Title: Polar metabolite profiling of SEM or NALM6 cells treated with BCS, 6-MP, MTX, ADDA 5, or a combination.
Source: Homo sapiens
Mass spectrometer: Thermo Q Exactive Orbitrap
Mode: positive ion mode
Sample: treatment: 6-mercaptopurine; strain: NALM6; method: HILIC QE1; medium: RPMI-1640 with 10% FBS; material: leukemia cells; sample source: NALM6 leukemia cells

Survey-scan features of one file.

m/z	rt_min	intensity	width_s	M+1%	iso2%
411.944	3.29	2.1e5	17	-	-
168.103	3.29	1.6e5	13	-	-
127.050	3.29	1.5e5	6	-	-
260.084	3.29	1.5e5	19	-	-
115.039	3.31	6.5e5	14	-	-
84.044	3.31	1.6e5	29	-	-
841.948	3.34	5.8e5	22	-	-
166.049	3.34	3.6e5	46	-	-
337.048	3.34	3.1e5	14	-	-
491.982	3.34	2.1e5	13	-	-
752.556	3.34	2.0e5	24	-	-
172.133	3.34	2.0e5	37	-	-
251.185	3.34	1.3e5	13	-	-
257.062	3.37	8.6e5	44	-	-
246.060	3.37	8.5e5	38	-	-
332.330	3.37	7.2e5	29	19	-
156.076	3.37	6.8e5	19	-	-
266.065	3.37	6.3e5	21	-	-
167.094	3.37	5.9e5	19	-	-
188.091	3.37	5.5e5	24	-	-
260.076	3.37	4.1e5	64	-	-
97.076	3.37	3.4e5	17	-	-
128.070	3.37	3.0e5	21	-	-
245.095	3.37	3.0e5	32	-	-
350.157	3.37	2.5e5	51	-	-
361.113	3.37	2.2e5	16	-	-
135.080	3.37	1.9e5	38	-	-
326.106	3.37	1.5e5	6	-	-
181.990	3.37	1.5e5	32	-	-
147.091	3.37	1.3e5	14	-	-
113.103	3.37	1.2e5	8	-	-
215.066	3.39	5.3e5	41	-	-
109.076	3.39	5.1e5	6	-	-
594.040	3.39	4.2e5	30	-	-
166.104	3.39	4.1e5	25	-	-
114.068	3.39	4.0e5	14	-	-
449.967	3.39	3.4e5	10	-	-
202.107	3.39	2.9e5	70	-	-
381.170	3.39	2.8e5	10	-	-
278.113	3.39	2.8e5	13	-	-
241.064	3.39	2.7e5	25	-	-
420.956	3.39	2.5e5	33	-	-
216.099	3.39	1.8e5	27	-	-
412.936	3.39	1.5e5	49	-	-
126.074	3.39	1.3e5	13	-	-
147.055	3.39	1.2e5	13	-	-
257.090	3.42	8.8e5	33	-	-
257.058	3.42	4.0e5	35	-	-
215.113	3.42	1.9e5	13	-	-
136.021	3.42	1.7e5	191	-	-
257.185	3.42	1.7e5	22	-	-
200.183	3.45	1.3e5	87	-	-
124.050	3.47	4.5e5	16	-	-
235.007	3.47	1.4e5	13	-	-
398.011	3.47	9.8e4	21	-	-
258.073	3.50	7.5e5	41	-	-
131.034	3.50	7.1e5	13	-	-
816.930	3.50	6.7e5	68	-	-
136.087	3.50	6.6e5	8	-	-
342.027	3.50	3.6e5	11	-	-
172.079	3.50	2.9e5	22	-	-
170.092	3.50	2.8e5	22	-	-
226.118	3.50	2.6e5	70	-	-
359.054	3.50	2.3e5	11	-	-
256.128	3.50	1.7e5	17	-	-
236.102	3.50	1.4e5	27	-	-
612.998	3.50	1.0e5	8	-	-
243.061	3.53	7.6e5	71	-	-
218.138	3.53	5.1e5	16	-	-
233.112	3.53	3.6e5	10	-	-
270.096	3.53	3.5e5	27	-	-
230.065	3.53	3.5e5	43	-	-
324.016	3.53	3.3e5	11	-	-
403.118	3.53	3.2e5	57	-	-
367.058	3.53	2.9e5	67	-	-
288.107	3.53	2.3e5	13	-	-
128.090	3.53	2.2e5	14	-	-
252.107	3.53	2.1e5	13	-	-
540.037	3.53	1.9e5	22	-	-
199.983	3.53	1.7e5	10	-	-
113.023	3.53	1.6e5	11	-	-
102.091	3.53	1.2e5	8	-	-
159.076	3.53	1.2e5	17	-	-
124.094	3.55	6.3e5	13	-	-
125.092	3.55	2.1e5	22	-	-
126.066	3.55	1.6e5	16	-	-
234.148	3.55	1.5e5	78	-	-
163.097	3.58	2.9e5	19	-	-
85.076	3.58	2.6e5	24	-	-
259.128	3.58	2.5e5	24	-	-
280.100	3.58	1.3e5	11	-	-
258.096	3.58	1.1e5	25	-	-
114.055	3.61	6.7e5	17	-	-
167.094	3.61	3.1e5	19	-	-
233.078	3.61	1.7e5	11	-	-
288.126	3.61	1.4e5	17	-	-
298.103	3.63	1.4e5	11	-	-
85.039	3.66	7.9e5	6	-	-
72.068	3.66	4.2e5	11	-	-
232.072	3.66	2.8e5	13	-	-
